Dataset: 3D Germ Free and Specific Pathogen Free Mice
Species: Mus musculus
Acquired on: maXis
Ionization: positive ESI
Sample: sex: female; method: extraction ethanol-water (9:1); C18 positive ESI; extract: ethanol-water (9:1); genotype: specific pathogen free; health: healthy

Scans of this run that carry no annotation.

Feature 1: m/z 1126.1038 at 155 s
{159.1070|126 175.1189|128 188.0701|999 189.0860|111 189.1873|111 204.8251|132 205.0993|890 206.0979|134 539.4160|168 867.3499|140 922.0161|280 922.9923|225 923.0721|126 937.8489|109}

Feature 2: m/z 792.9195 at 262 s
{126.0249|159 289.1351|121 462.2667|258 463.2706|121 464.2677|155 472.2833|105 480.2772|999 481.2803|336 482.2806|114 498.2817|134 516.3016|191 538.2758|430 662.3495|109 739.9149|108}

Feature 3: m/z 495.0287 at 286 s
{46.0196|94 126.0249|190 199.1505|134 208.0676|179 225.1671|108 227.1426|255 243.1756|100 316.1599|98 319.2397|96 337.2534|511 368.1943|98 462.2669|999 463.2668|164 480.2774|400}

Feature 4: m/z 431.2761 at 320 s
{93.0760|186 95.0965|112 132.0907|118 133.0645|116 147.0945|119 159.1172|188 161.1392|112 213.0942|110 229.1989|116 259.2041|114 260.7682|127 319.2375|123 369.0252|121 431.2733|999}

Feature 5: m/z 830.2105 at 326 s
{130.0564|128 230.1143|165 270.1376|141 353.2414|141 377.1926|134 406.7631|137 407.2784|999 407.3293|130 408.2816|205 424.3073|128 426.3058|151 427.3062|132 429.2592|629 429.3235|145}

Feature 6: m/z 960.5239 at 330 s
{86.1014|280 140.0709|266 205.1629|310 219.1774|273 395.3225|351 423.3611|528 431.2838|276 441.3689|999 442.3733|303 444.2106|252 494.3070|375 550.3685|256 551.2335|521 600.4049|256}

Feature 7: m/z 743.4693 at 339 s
{85.0918|143 86.1051|136 110.0760|180 202.0891|143 228.9886|151 302.1566|165 335.1794|999 336.1882|320 338.2166|149 347.7179|140 355.2549|147 431.2802|158 466.7744|147 588.9960|138}

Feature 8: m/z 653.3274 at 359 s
{110.0784|152 150.1383|148 217.0387|141 238.1538|234 248.0744|163 263.1663|141 340.2306|154 359.2549|144 457.3201|135 477.2960|999 478.3002|382 479.3056|315 480.3152|152 624.3480|156}

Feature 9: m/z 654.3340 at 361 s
{121.1077|151 130.0961|146 181.0127|144 199.0293|158 263.1688|149 356.2095|146 361.8706|151 433.2481|160 477.2961|999 478.3101|200 523.3515|151 551.0482|178 563.1766|153 654.3393|308}

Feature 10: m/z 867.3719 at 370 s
{86.1069|83 129.1032|87 157.1026|111 254.9940|104 316.1571|83 323.1977|87 338.8896|95 410.1739|114 437.1915|190 439.1056|83 453.1672|999 454.1719|388 455.1649|285 562.2473|107}

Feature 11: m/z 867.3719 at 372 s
{201.1183|41 210.1508|46 264.1403|49 283.2471|39 335.2579|51 360.0351|51 419.2375|43 437.1935|57 453.1672|999 454.1717|267 454.2483|48 455.1673|121 456.1749|43 518.2299|41}

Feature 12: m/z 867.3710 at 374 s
{262.1151|111 271.1382|109 285.3417|111 296.1399|101 377.2310|98 437.1908|290 453.1646|999 454.1656|225 455.1700|262 491.2179|119 544.2292|133 564.2946|123 570.3646|116 598.3386|103}
